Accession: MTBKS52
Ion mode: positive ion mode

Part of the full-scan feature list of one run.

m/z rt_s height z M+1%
113.017 620 1.4e1 - -
497.304 620 3.1e1 - -
111.523 620 2.2e1 - -
100.960 620 5.1e0 - -
102.039 621 3.0e0 - -
677.366 621 1.0e1 - -
103.963 621 5.1e0 - -
117.966 622 1.4e1 - -
145.954 622 9.6e0 - -
102.090 622 7.1e0 - -
181.122 622 4.1e0 - -
143.042 622 4.1e0 - -
101.009 622 4.1e0 - -
171.993 623 1.0e1 - -
100.009 623 7.1e0 - -
117.934 623 5.1e0 - -
695.410 624 2.4e1 - -
140.997 624 1.5e1 - -
126.961 624 4.2e0 - -
659.376 625 2.9e1 - -
143.962 625 2.4e1 - -
135.119 625 4.1e0 - -
114.976 626 1.1e1 - -
130.008 626 8.1e0 - -
497.314 626 3.7e1 - -
366.148 627 2.9e1 - -
700.356 627 2.2e1 - -
103.956 627 3.0e0 - -
336.268 627 1.5e1 - -
368.144 628 2.7e1 - -
261.227 628 3.1e1 - -
285.122 628 1.1e1 - -
102.506 628 3.0e0 - -
111.520 629 2.7e1 - -
169.976 629 1.9e1 - -
369.140 629 4.1e0 - -
102.024 629 4.1e0 - -
110.018 629 2.9e1 - -
100.011 630 1.1e1 - -
124.958 630 4.1e0 - -
368.149 630 2.6e1 - -
367.661 630 1.6e1 - -
112.963 630 1.5e1 - -
241.888 631 2.6e1 - -
336.257 631 1.0e1 - -
200.997 631 9.3e0 - -
184.989 631 2.9e1 - -
142.991 631 8.9e0 - -
368.649 632 8.1e0 - -
117.932 632 6.1e0 - -
101.510 632 5.8e0 - -
149.947 632 5.1e0 - -
159.966 632 1.4e1 - -
154.994 633 2.1e1 - -
165.989 633 1.2e1 - -
246.880 633 4.1e0 - -
114.012 633 7.1e0 - -
282.918 633 7.1e0 - -
139.989 634 3.8e1 - -
171.994 634 1.1e1 - -
126.975 634 4.5e0 - -
574.260 634 3.0e0 - -
204.979 635 3.0e0 - -
492.272 635 1.6e1 - -
201.016 635 9.1e0 - -
733.283 635 8.1e0 - -
258.888 636 1.1e1 - -
114.971 636 9.8e0 - -
595.306 636 7.1e0 - -
115.970 637 1.7e1 - -
114.016 637 7.1e0 - -
335.259 637 2.9e1 - -
110.962 637 3.0e0 - -
112.516 638 1.4e1 - -
110.516 638 7.1e0 - -
573.211 638 6.1e0 - -
130.968 638 3.6e1 - -
241.892 638 2.1e1 - -
156.983 638 1.1e1 - -
732.282 638 1.0e1 - -
354.281 639 2.4e1 - -
369.156 639 4.1e0 - -
275.195 639 4.1e0 - -
366.154 639 1.0e1 - -
159.962 640 1.0e1 - -
515.322 640 7.2e0 - -
242.886 640 7.1e0 - -
241.884 640 2.3e1 - -
112.520 640 1.3e1 - -
144.979 640 1.1e1 - -
140.962 640 6.5e0 - -
145.958 641 1.1e1 - -
188.981 641 3.0e0 - -
158.005 641 1.2e1 - -
124.959 641 5.1e0 - -
102.129 641 4.1e0 - -
659.342 642 8.1e0 - -
114.970 642 9.1e0 - -
101.070 642 7.1e0 - -
112.095 642 3.0e0 - -
694.399 643 2.4e1 - -
159.968 643 1.5e1 - -
701.359 643 6.1e0 - -
117.965 643 7.6e0 - -
129.951 643 5.1e0 - -
113.519 643 3.0e0 - -
115.966 644 2.4e1 - -
731.265 644 1.3e1 - -
244.891 644 3.0e0 - -
285.118 644 3.0e0 - -
131.972 644 3.0e0 - -
137.970 645 9.0e0 - -
102.083 645 5.4e0 - -
178.996 645 4.1e0 - -
143.046 645 3.0e0 - -
143.962 645 2.3e1 - -
140.996 645 1.3e1 - -
242.886 645 8.1e0 - -
156.962 645 7.1e0 - -
113.016 646 1.8e1 - -
335.264 646 1.6e1 - -
171.989 646 7.1e0 - -
125.974 646 4.1e0 - -
696.411 646 3.0e0 - -
101.507 646 6.1e0 - -
112.514 647 1.6e1 - -
354.280 647 1.4e1 - -
165.993 647 9.7e0 - -
415.222 647 5.1e0 - -
170.965 647 3.0e0 - -
149.956 648 7.3e0 - -
165.987 648 1.1e1 - -
701.322 648 4.1e0 - -
142.987 649 1.1e1 - -
102.127 649 5.1e0 - -
153.019 649 3.0e0 - -
102.018 649 6.1e0 - -
109.524 649 5.1e0 - -
303.892 650 9.9e0 - -
139.024 650 7.1e0 - -
143.960 650 2.6e1 - -
154.989 651 3.0e1 - -
158.004 651 1.3e1 - -
112.968 652 1.1e1 - -
242.895 652 6.1e0 - -
199.179 652 3.0e0 - -
126.953 653 6.1e0 - -
100.012 654 1.2e1 - -
117.956 654 8.1e0 - -
351.157 654 5.1e0 - -
108.963 654 3.0e0 - -
124.963 655 4.1e0 - -
110.519 655 8.1e0 - -
520.288 656 1.8e1 - -
487.245 656 1.7e1 - -
117.964 656 7.1e0 - -
144.996 656 3.0e0 - -
179.996 657 3.0e0 - -
102.008 657 5.1e0 - -
110.524 657 4.1e0 - -
102.038 657 4.1e0 - -
111.521 659 3.0e1 - -
155.983 659 5.1e0 - -
114.984 659 3.0e0 - -
169.976 660 1.7e1 - -
127.970 660 5.1e0 - -
101.511 660 5.1e0 - -
101.009 660 4.1e0 - -
102.122 660 5.8e0 - -
167.981 660 3.0e0 - -
143.043 660 3.0e0 - -
505.261 661 3.3e1 - -
278.230 661 2.0e1 - -
241.886 661 2.2e1 - -
172.000 661 9.3e0 - -
263.227 661 4.1e0 - -
145.954 662 1.3e1 - -
125.968 662 6.8e0 - -
272.890 662 5.1e0 - -
110.518 662 5.1e0 - -
527.227 662 7.1e0 - -
144.980 662 6.5e0 - -
113.520 662 4.1e0 - -
140.993 663 1.7e1 - -
159.968 663 1.2e1 - -
115.967 664 2.0e1 - -
147.968 664 1.2e1 - -
165.989 664 1.1e1 - -
171.150 664 5.1e0 - -
126.959 664 4.1e0 - -
291.202 665 9.1e0 - -
335.259 665 8.1e0 - -
137.965 665 6.1e0 - -
101.510 665 5.2e0 - -
102.509 665 5.1e0 - -
114.010 665 3.0e0 - -
114.966 665 9.0e0 - -
303.885 665 6.1e0 - -
479.297 666 3.7e1 - -
461.194 666 3.0e0 - -
289.635 666 4.1e0 - -
333.126 667 4.1e0 - -
635.208 667 2.0e1 - -
130.009 667 5.1e0 - -
580.292 668 1.9e1 - -
140.996 668 1.3e1 - -
412.222 668 1.2e1 - -
101.013 668 9.1e0 - -
632.197 669 1.7e1 - -
145.934 669 1.1e1 - -
352.155 669 4.1e0 - -
479.291 669 3.2e1 - -
153.980 670 1.5e1 - -
137.983 670 3.0e0 - -
184.988 671 3.1e1 - -
523.511 671 3.0e0 - -
143.960 672 2.5e1 - -
115.963 672 2.0e1 - -
1009.519 672 3.0e0 - -
171.146 672 3.0e0 - -
537.288 673 1.9e1 - -
114.014 673 7.1e0 - -
137.961 673 6.1e0 - -
167.983 673 4.1e0 - -
241.884 673 2.5e1 - -
141.000 673 2.3e1 - -
635.200 673 2.3e1 - -
281.098 674 5.6e0 - -
279.237 674 7.1e0 - -
532.357 674 6.1e0 - -
282.921 675 9.1e0 - -
636.193 675 8.1e0 - -
110.019 675 3.9e1 - -
111.519 675 3.1e1 - -
261.224 676 1.1e1 - -
452.234 676 1.1e1 - -
505.254 676 3.7e1 - -
163.990 676 6.1e0 - -
128.953 677 3.5e1 - -
497.319 677 2.0e1 - -
412.211 677 9.1e0 - -
140.993 678 1.8e1 - -
469.237 678 3.5e1 1 26
115.967 678 2.7e1 - -
580.286 678 1.6e1 - -
334.249 679 3.1e1 - -
467.129 679 5.2e0 - -
130.967 679 3.7e1 - -
111.523 679 2.6e1 - -
527.234 679 2.3e1 - -
507.272 680 2.0e1 - -
112.518 681 1.9e1 - -
242.898 681 7.5e0 - -
154.986 681 2.2e1 - -
633.202 681 1.8e1 - -
100.017 681 9.1e0 - -
101.009 681 6.1e0 - -
303.888 682 9.1e0 - -
184.989 682 3.4e1 - -
101.509 682 7.1e0 - -
156.997 683 9.1e0 - -
637.191 683 1.4e1 - -
635.215 684 1.8e1 - -
111.981 684 1.3e1 - -
243.887 684 1.2e1 - -
281.101 684 7.1e0 - -
355.285 684 6.9e0 - -
186.958 685 3.8e1 - -
560.178 685 1.0e1 - -
144.981 685 6.1e0 - -
278.629 685 6.1e0 - -
100.958 685 6.1e0 - -
126.956 685 6.1e0 - -
241.885 685 2.7e1 - -
143.963 686 2.7e1 - -
141.000 686 2.0e1 - -
632.206 686 1.7e1 - -
637.204 686 1.5e1 - -
412.209 686 1.3e1 - -
333.245 687 2.3e1 - -
171.999 687 9.1e0 - -
114.014 687 4.8e0 - -
354.278 687 2.1e1 - -
223.986 687 1.7e1 - -
482.332 687 7.1e0 - -
159.970 688 1.1e1 - -
114.972 688 6.1e0 - -
201.010 688 6.1e0 - -
337.273 689 2.2e1 - -
532.346 689 1.8e1 - -
158.005 689 1.4e1 - -
571.243 689 8.1e0 - -
128.954 689 2.5e1 - -
101.509 689 6.1e0 - -
183.001 690 1.3e1 - -
109.516 690 4.5e0 - -
573.226 690 5.1e0 - -
288.631 691 8.1e0 - -
101.072 691 1.2e1 - -
147.966 691 6.3e0 - -
469.239 692 1.9e1 - -
169.985 692 9.5e0 - -
254.911 692 3.0e0 - -
286.120 692 4.1e0 - -
140.997 693 1.8e1 - -
101.069 693 9.8e0 - -
287.620 693 8.1e0 - -
172.000 693 5.1e0 - -
338.288 694 1.0e1 - -
487.254 694 3.8e1 - -
505.252 694 9.1e0 - -
101.508 694 7.7e0 - -
471.244 695 1.0e1 - -
407.176 695 4.1e0 - -
469.233 695 2.0e1 - -
111.982 695 1.9e1 - -
561.186 696 1.2e1 - -
159.969 696 1.0e1 - -
137.989 696 8.1e0 - -
149.986 696 4.1e0 - -
156.988 697 1.0e1 - -
137.964 697 4.1e0 - -
102.013 697 3.0e0 - -
112.521 697 1.8e1 - -
154.990 698 2.0e1 - -
507.280 698 1.6e1 - -
100.012 698 1.2e1 - -
479.301 699 2.9e1 - -
597.301 700 1.4e1 - -
522.315 700 2.9e1 - -
242.891 700 8.1e0 - -
101.073 701 1.2e1 - -
261.226 701 1.3e1 - -
433.237 701 3.0e0 - -
140.992 702 2.5e1 - -
124.958 702 4.4e0 - -
109.518 702 3.0e0 - -
113.017 702 2.6e1 - -
114.014 702 4.1e0 - -
243.886 703 1.6e1 - -
178.987 703 5.1e0 - -
131.978 703 4.1e0 - -
143.961 703 2.8e1 - -
337.279 703 1.9e1 - -
100.964 703 5.1e0 - -
109.102 703 3.0e0 - -
101.507 704 7.1e0 - -
101.012 704 8.1e0 - -
176.972 704 6.1e0 - -
454.287 704 4.1e0 - -
579.292 705 2.0e1 - -
100.012 705 1.1e1 - -
169.974 705 7.1e0 - -
477.177 705 3.0e0 - -
542.414 705 3.0e0 - -
144.985 705 1.2e1 - -
223.994 706 1.4e1 - -
115.964 706 2.6e1 - -
142.983 706 8.8e0 - -
199.995 707 6.1e0 - -
224.992 707 5.9e0 - -
158.000 707 1.2e1 - -
651.239 707 4.6e0 - -
358.809 707 4.1e0 - -
349.295 707 3.0e0 - -
130.968 708 3.1e1 - -
110.521 708 8.1e0 - -
579.282 708 6.0e0 - -
242.893 708 7.1e0 - -
498.417 709 1.3e1 - -
108.966 709 4.1e0 - -
128.950 709 2.4e1 - -
223.987 709 1.4e1 - -
186.955 710 3.5e1 - -
522.282 710 2.3e1 - -
171.999 710 8.1e0 - -
471.261 710 6.7e0 - -
102.509 710 6.1e0 - -
111.985 710 1.3e1 - -
101.506 710 1.1e1 - -
137.968 710 7.1e0 - -
102.134 710 6.1e0 - -
114.987 711 4.1e0 - -
144.988 711 8.1e0 - -
165.986 712 1.4e1 - -
101.069 712 1.1e1 - -
112.958 712 6.1e0 - -
182.971 712 3.1e1 - -
572.440 712 1.9e1 1 42
337.283 712 1.5e1 - -
138.971 712 7.5e0 - -
529.411 713 1.6e1 - -
117.960 713 1.5e1 - -
110.516 713 7.1e0 - -
126.956 713 6.1e0 - -
496.336 713 1.8e1 1 17
512.398 713 8.7e0 - -
199.986 713 7.1e0 - -
563.182 713 3.0e0 - -
522.282 714 1.8e1 - -
